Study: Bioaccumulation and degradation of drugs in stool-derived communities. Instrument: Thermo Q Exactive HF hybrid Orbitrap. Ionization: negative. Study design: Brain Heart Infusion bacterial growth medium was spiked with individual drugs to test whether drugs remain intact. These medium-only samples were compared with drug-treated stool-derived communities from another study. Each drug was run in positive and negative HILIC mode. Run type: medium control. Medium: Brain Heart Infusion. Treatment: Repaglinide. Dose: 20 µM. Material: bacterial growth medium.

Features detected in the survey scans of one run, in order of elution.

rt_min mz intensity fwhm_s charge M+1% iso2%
2.91 257.114 3.6e5 2 - - -
2.91 301.044 3.0e5 2 - - -
2.91 543.242 2.2e5 2 - - -
2.91 370.150 1.7e5 2 - - -
2.91 355.091 1.6e5 2 - - -
2.91 355.103 1.6e5 2 - - -
2.91 103.039 1.5e5 6 - - -
2.91 469.134 1.3e5 2 - - -
2.91 259.034 1.3e5 2 - - -
2.92 322.045 1.2e6 3 - - -
2.92 420.022 3.3e5 2 - - -
2.92 331.055 3.2e5 2 - - -
2.92 581.271 2.8e5 2 - - -
2.92 376.136 2.6e5 3 - - -
2.92 178.940 2.5e5 2 - - -
2.92 314.906 2.3e5 2 - - -
2.92 443.192 1.8e5 3 - - -
2.92 332.110 1.8e5 5 - - -
2.92 152.002 1.6e5 3 - - -
2.92 303.131 6.6e5 3 - - -
2.92 342.143 5.5e5 2 - - -
2.92 164.956 5.1e5 3 - - -
2.92 301.188 4.0e5 5 - - -
2.92 158.925 3.9e5 2 - - -
2.92 197.895 3.4e5 2 - - -
2.92 401.108 3.0e5 2 - - -
2.92 238.002 2.9e5 2 - - -
2.92 272.089 2.9e5 2 - - -
2.92 216.928 2.9e5 3 - - -
2.92 358.066 2.7e5 1 - - -
2.92 112.936 2.7e5 2 - - -
2.92 443.632 2.4e5 3 - - -
2.92 262.105 2.3e5 4 - - -
2.93 210.962 3.9e5 3 - - -
2.93 277.033 2.5e5 3 - - -
2.93 372.082 2.3e5 2 - - -
2.94 274.105 1.0e6 3 - - -
2.94 467.036 8.3e5 1 - - -
2.94 423.163 5.5e5 4 2 31 -
2.94 300.049 5.2e5 2 - - -
2.94 433.158 3.8e5 3 - - -
2.94 330.071 2.9e5 3 - - -
2.94 307.115 1.9e5 3 - - -
2.94 222.077 1.8e5 11 - - -
2.95 369.058 8.8e5 2 - - -
2.95 543.170 6.2e5 2 - - -
2.95 673.269 5.2e5 2 1 32 -
2.95 362.121 4.6e5 3 - - -
2.95 404.131 2.5e5 2 - - -
2.95 250.093 2.1e5 4 - - -
2.95 432.102 1.5e5 2 - - -
2.95 246.073 1.4e6 2 - - -
2.95 445.193 1.4e6 2 1 11 -
2.95 174.101 1.4e6 2 - - -
2.95 308.099 1.3e6 3 1 15 -
2.95 393.222 1.1e6 2 - - -
2.95 266.088 8.9e5 2 - - -
2.95 156.077 8.5e5 2 - - -
2.95 619.305 8.0e5 2 - - -
2.95 328.174 5.0e5 2 - - -
2.95 387.152 3.6e5 2 - - -
2.95 379.136 3.4e5 2 - - -
2.95 673.317 2.3e5 3 - - -
2.95 293.099 2.3e5 5 - - -
2.96 469.278 1.4e6 3 1 21 -
2.96 188.067 1.0e6 2 - - -
2.96 292.115 9.6e5 2 - - -
2.96 259.105 9.2e5 2 - - -
2.96 195.051 8.2e5 3 - - -
2.96 242.151 8.0e5 3 1 12 -
2.96 155.059 7.5e5 2 - - -
2.96 180.148 6.8e5 2 - - -
2.96 444.247 5.3e5 3 - - -
2.96 93.045 5.2e5 2 - - -
2.96 472.205 4.6e5 2 - - -
2.96 317.110 3.9e5 4 - - -
2.96 110.071 3.7e5 2 - - -
2.96 367.136 3.6e5 2 - - -
2.96 376.102 3.5e5 2 - - -
2.96 420.174 3.4e5 3 - - -
2.96 165.040 3.2e5 4 - - -
2.96 430.231 3.0e5 4 - - -
2.96 455.263 2.5e5 1 - - -
2.96 137.035 2.5e5 3 - - -
2.96 236.077 2.4e5 4 - - -
2.96 351.141 2.1e5 2 - - -
2.96 531.279 2.0e5 3 - - -
2.96 402.236 1.8e5 3 - - -
2.96 206.067 1.6e5 4 - - -
2.96 359.050 1.6e5 3 - - -
2.96 108.056 1.6e5 2 - - -
2.96 416.215 1.4e5 2 - - -
2.97 373.209 1.3e6 2 1 20 -
2.97 243.062 1.3e6 3 - - -
2.97 215.067 1.1e6 3 - - -
2.97 211.083 1.0e6 2 1 7 -
2.97 171.041 9.5e5 2 - - -
2.97 68.995 8.8e5 22 - - -
2.97 388.147 7.6e5 2 - - -
2.97 287.173 6.5e5 2 - - -
2.97 320.110 6.5e5 3 - - -
2.97 290.099 6.5e5 3 1 17 -
2.97 153.148 5.5e5 1 - - -
2.97 406.220 5.0e5 2 - - -
2.97 361.137 4.9e5 3 - - -
2.97 289.115 4.8e5 2 - - -
2.97 145.129 4.6e5 3 - - -
2.97 239.115 4.4e5 2 - - -
2.97 325.162 4.3e5 2 - - -
2.97 359.194 4.2e5 3 - - -
2.97 505.179 4.0e5 3 - - -
2.97 331.126 3.6e5 2 - - -
2.97 358.210 3.6e5 3 - - -
2.97 460.242 3.5e5 2 - - -
2.97 516.279 3.4e5 1 - - -
2.97 382.173 3.1e5 3 - - -
2.97 340.163 3.0e5 2 - - -
2.97 388.220 2.9e5 1 - - -
2.97 420.236 2.8e5 2 - - -
2.97 444.174 2.7e5 2 - - -
2.97 276.084 2.7e5 4 - - -
2.97 391.148 2.7e5 3 - - -
2.97 305.018 2.5e5 2 - - -
2.97 248.089 2.4e5 2 - - -
2.97 162.040 2.3e5 3 - - -
2.97 501.268 2.3e5 2 - - -
2.97 135.029 1.8e5 3 - - -
2.97 313.188 1.8e5 2 - - -
2.97 296.136 1.7e5 2 - - -
2.97 432.174 1.6e5 3 - - -
2.97 531.206 1.6e5 2 - - -
2.97 432.246 1.4e5 2 - - -
2.97 120.019 1.3e5 2 - - -
2.97 116.928 9.9e5 4 - - -
2.97 337.125 6.7e5 3 - - -
2.97 460.224 6.2e5 2 - - -
2.97 347.121 4.2e5 4 - - -
2.97 492.294 3.5e5 3 - - -
2.97 326.147 3.3e5 2 - - -
2.97 145.065 3.2e5 3 - - -
2.97 357.104 3.0e5 2 - - -
2.97 245.089 3.0e5 2 - - -
2.97 318.094 2.8e5 2 - - -
2.97 395.131 2.6e5 3 - - -
2.97 174.077 2.6e5 4 - - -
2.97 378.152 2.3e5 2 - - -
2.97 485.200 2.1e5 2 - - -
2.97 390.116 1.9e5 2 - - -
2.97 377.132 1.9e5 2 - - -
2.97 474.257 1.9e5 5 - - -
2.97 403.147 1.9e5 3 - - -
2.97 161.045 1.3e5 7 - - -
2.98 283.105 1.3e6 2 1 15 -
2.98 348.105 8.0e5 3 1 16 -
2.98 497.102 4.7e5 2 - - -
2.98 365.120 3.9e5 3 - - -
2.98 462.185 2.9e5 3 - - -
2.98 317.183 2.5e5 3 - - -
2.98 418.158 2.0e5 3 - - -
2.98 412.113 2.0e5 6 - - -
2.98 312.131 1.6e5 3 - - -
2.98 479.200 1.5e5 2 - - -
2.98 419.142 1.5e5 3 - - -
2.98 293.049 1.5e5 5 - - -
2.99 282.121 1.1e6 3 1 13 -
2.99 491.163 1.0e6 3 1 20 -
2.99 519.158 3.5e5 2 1 27 -
2.99 314.112 2.7e5 2 - - -
2.99 417.103 2.5e5 2 - - -
2.99 242.078 2.4e5 3 - - -
2.99 306.094 1.6e5 2 - - -
2.99 487.109 1.4e5 2 - - -
2.99 358.066 1.3e5 2 - - -
3.00 245.125 7.5e5 3 1 9 -
3.00 274.152 6.7e5 2 - - -
3.00 229.046 4.1e5 3 - - -
3.00 532.238 3.3e5 3 - - -
3.00 217.119 2.5e5 5 - - -
3.00 490.179 2.1e5 3 - - -
3.00 520.750 1.5e5 2 2 86 -
3.00 201.051 6.4e5 3 - - -
3.00 345.178 4.0e5 3 1 17 -
3.00 317.147 3.9e5 3 1 16 -
3.00 374.132 3.3e5 3 - - -
3.00 404.142 3.0e5 3 - - -
3.00 660.809 2.4e5 3 2 75 -
3.00 344.123 2.4e5 2 - - -
3.00 336.042 1.7e5 2 - - -
3.00 704.239 1.4e5 2 - - -
3.01 294.083 6.6e5 5 1 12 -
3.01 230.126 6.3e5 3 1 10 -
3.01 191.069 4.5e5 3 - - -
3.01 361.045 2.9e5 2 - - -
3.01 521.739 2.6e5 2 2 51 -
3.01 304.526 2.4e5 2 - - -
3.01 610.060 1.7e5 2 - - -
3.01 414.284 1.6e5 3 - - -
3.02 302.147 7.9e5 2 1 11 9
3.02 335.158 7.4e5 3 1 11 -
3.02 116.928 7.1e5 13 - - -
3.02 324.529 4.9e5 2 2 26 -
3.02 268.105 3.5e5 3 - - -
3.02 303.167 2.7e5 3 - - -
3.02 652.343 2.4e5 3 1 22 -
3.02 161.093 2.4e5 3 - - -
3.02 473.093 1.8e5 3 - - -
3.02 228.063 1.7e5 2 - - -
3.02 359.169 1.7e5 3 - - -
3.02 386.278 1.6e5 4 - - -
3.02 383.059 1.4e5 8 - - -
3.02 650.066 1.4e5 2 - - -
3.02 111.008 1.0e6 3 1 7 -
3.02 269.089 6.4e5 3 1 13 -
3.02 301.163 5.8e5 3 1 12 -
3.02 260.137 4.8e5 3 1 10 -
3.02 273.157 4.6e5 3 1 12 -
3.02 203.103 2.7e5 3 - - -
3.02 373.102 1.8e5 2 - - -
3.02 477.148 1.5e5 3 - - -
3.02 487.211 1.5e5 3 2 43 -
3.03 549.217 1.3e6 3 1 25 8
3.03 589.280 2.7e5 3 2 52 -
3.04 260.125 1.4e6 3 1 9 -
3.04 259.141 7.8e5 2 1 9 6
3.04 333.060 7.6e5 2 1 9 -
3.04 395.241 3.9e5 3 1 25 -
3.04 288.132 3.3e5 3 - - -
3.04 319.037 2.7e5 2 - - -
3.04 191.009 2.2e5 19 - - -
3.04 191.029 2.1e5 18 - - -
3.04 405.127 2.0e5 4 - - -
3.04 316.115 1.6e5 3 - - -
3.05 402.200 6.7e5 2 1 18 -
3.05 621.202 5.0e5 2 1 28 -
3.05 191.065 3.8e5 10 - - -
3.05 361.173 3.4e5 2 1 18 -
3.05 360.189 2.4e5 2 - - -
3.05 287.148 2.2e5 3 - - -
3.05 307.151 1.3e6 4 1 14 -
3.05 549.181 5.3e5 2 1 18 -
3.05 515.320 3.8e5 2 1 36 -
3.05 324.037 3.4e5 2 2 24 -
3.05 388.184 2.3e5 3 - - -
3.05 564.180 2.1e5 2 1 22 -
3.05 389.168 2.0e5 2 - - -
3.05 606.075 1.7e5 3 1 23 -
3.06 347.157 4.2e5 2 1 16 -
3.06 191.011 2.2e5 17 - - -
3.06 375.152 2.0e5 3 - - -
3.06 338.067 1.6e5 2 - - -
3.07 113.936 9.5e5 2 - - -
3.07 344.040 2.7e5 2 2 29 -
3.07 79.956 2.3e5 2 - - -
3.07 210.904 1.1e6 2 - - -
3.07 275.817 3.5e5 1 - - -
3.07 195.859 2.3e5 3 - - -
3.07 291.794 2.0e5 2 - - -
3.07 210.913 1.9e5 2 - - -
3.07 129.936 1.5e5 8 - - -
3.08 158.978 1.3e6 3 1 14 15
3.08 111.008 1.1e6 2 - - -
3.08 196.923 1.0e6 2 - - -
3.08 288.987 5.6e5 2 - - -
3.08 97.959 4.4e5 2 - - -
3.08 87.008 3.1e5 8 - - -
3.08 196.885 2.8e5 2 - - -
3.08 191.027 2.1e5 13 - - -
3.08 196.931 1.6e5 2 - - -
3.08 578.690 1.4e5 5 2 46 -
3.09 173.926 4.7e5 6 - - -
3.09 216.909 2.1e5 2 - - -
3.09 282.157 4.8e5 4 1 13 -
3.09 421.076 3.3e5 3 1 18 -
3.09 458.030 1.6e5 1 - - -
3.09 356.990 1.6e5 2 - - -
3.10 89.024 8.8e5 3 - - -
3.10 259.023 4.7e5 3 - - -
3.10 350.103 4.6e5 3 - - -
3.11 273.193 3.6e5 3 1 14 -
3.11 301.199 2.6e5 3 1 14 -
3.11 457.539 2.1e5 3 - - -
3.12 68.995 8.9e5 5 - - -
3.12 477.541 2.1e5 2 2 34 -
3.14 477.050 2.3e5 2 - - -
3.14 497.053 1.7e5 2 2 39 -
3.16 87.008 3.0e5 4 - - -
3.17 111.008 9.2e5 9 - - -
3.17 89.024 1.0e6 5 - - -
3.17 191.069 4.2e5 5 - - -
3.17 194.946 2.1e5 17 - - -
3.18 61.987 4.1e5 2 - - -
3.22 68.995 9.1e5 4 - - -
3.22 61.987 4.2e5 2 - - -
3.22 191.065 2.7e5 3 - - -
3.22 102.948 3.2e5 17 - - -
3.23 89.024 1.1e6 2 - - -
3.23 488.870 4.3e5 9 1 20 4
3.23 366.401 2.4e5 8 2 27 -
3.23 199.941 2.1e5 11 - - -
3.23 244.433 1.5e5 9 - - -
3.24 207.931 1.5e5 20 - - -
3.25 130.087 1.2e6 2 - - -
3.26 243.931 7.8e5 11 - - -
3.27 341.908 2.0e5 24 - - -
3.28 116.071 4.9e5 1 - - -
3.28 235.926 3.2e5 21 - - -
3.28 174.956 1.2e6 13 - - -
3.28 68.995 1.0e6 7 - - -
3.28 187.941 3.6e5 31 - - -
3.29 320.887 1.3e5 13 - - -
3.32 113.006 1.6e5 3 - - -
3.32 389.862 1.4e5 20 - - -
3.32 247.922 1.4e5 6 - - -
3.33 188.933 1.6e5 36 - - -
3.34 89.024 1.1e6 3 - - -
3.34 68.995 1.1e6 3 - - -
3.34 75.008 2.3e5 3 - - -
3.34 112.962 1.7e5 2 - - -
3.35 178.977 2.0e5 11 - - -
3.35 101.024 2.0e5 20 - - -
3.35 180.973 6.9e5 12 1 4 -
3.36 61.987 6.9e5 9 - - -
3.36 116.071 4.8e5 2 - - -
3.36 190.971 1.6e5 9 - - -
3.37 206.972 1.6e5 11 - - -
3.37 154.974 2.4e5 11 - - -
3.37 152.978 1.7e5 10 - - -
3.38 130.087 1.1e6 2 - - -
3.38 191.070 1.3e5 5 - - -
3.40 89.024 1.1e6 4 - - -
3.40 230.956 1.7e5 11 - - -
3.40 146.938 1.5e6 1 1 3 -
3.40 116.928 6.2e5 12 - - -
3.41 336.859 1.9e5 29 - - -
3.42 102.948 3.0e5 17 - - -
3.42 116.928 7.0e5 2 - - -
3.43 89.024 1.1e6 2 - - -
3.44 68.995 1.2e6 5 - - -
3.45 130.087 1.1e6 6 - - -
3.47 111.008 2.5e5 21 - - -
3.48 116.928 7.8e5 2 - - -
3.48 134.864 1.4e5 25 - - -
3.49 146.938 1.3e6 3 - - -
3.49 68.995 1.3e6 3 - - -
3.49 112.963 2.3e5 5 - - -
3.49 89.024 1.1e6 5 - - -
3.50 116.071 5.1e5 7 - - -
3.52 116.928 8.2e5 2 - - -
3.53 146.938 1.3e6 1 - - -
3.54 113.007 2.0e5 6 - - -
3.55 68.995 1.1e6 5 - - -
3.55 89.024 9.4e5 3 - - -
3.55 116.928 9.4e5 2 - - -
3.57 264.882 1.7e5 25 - - -
3.58 130.087 1.1e6 2 - - -
3.58 196.894 5.3e5 39 - - -
3.59 116.928 9.7e5 3 - - -
3.61 146.938 1.1e6 1 - - -
3.61 89.024 8.9e5 2 - - -
3.61 132.867 2.1e5 25 - - -
3.61 116.071 4.3e5 2 - - -
3.61 112.962 1.7e5 1 - - -
3.63 146.938 1.0e6 1 - - -
3.63 116.928 9.6e5 4 - - -
3.64 68.995 1.0e6 1 - - -
3.64 146.938 1.0e6 2 - - -
3.65 164.956 3.6e5 19 - - -
3.65 258.916 2.7e5 24 - - -
3.65 113.006 1.8e5 2 - - -
3.65 180.899 1.6e5 26 - - -
3.66 130.087 1.1e6 4 - - -
3.67 130.087 1.2e6 1 - - -
3.67 187.861 2.3e5 20 - - -
3.67 189.858 1.6e5 20 - - -
3.70 130.087 1.2e6 4 - - -
3.70 68.995 1.0e6 1 - - -
3.70 116.928 8.3e5 3 - - -
3.70 113.006 1.6e5 4 - - -
3.70 240.911 1.3e5 16 - - -
3.72 112.962 2.0e5 5 - - -
3.72 162.838 2.5e5 20 - - -
3.73 197.963 3.9e5 14 - - -
3.74 68.995 9.3e5 3 - - -
3.74 116.928 8.7e5 2 - - -
3.75 130.087 1.1e6 1 - - -
3.76 133.013 1.9e5 11 - - -
3.77 181.947 1.5e5 12 - - -
3.78 130.087 1.0e6 2 - - -
3.78 146.965 4.7e5 16 - - -
3.78 160.841 2.6e5 16 - - -
3.78 299.919 1.9e5 17 - - -
3.78 113.008 1.6e5 2 - - -
3.78 232.944 1.4e5 12 - - -
3.78 115.920 2.1e5 16 - - -
3.79 100.933 1.9e5 17 - - -
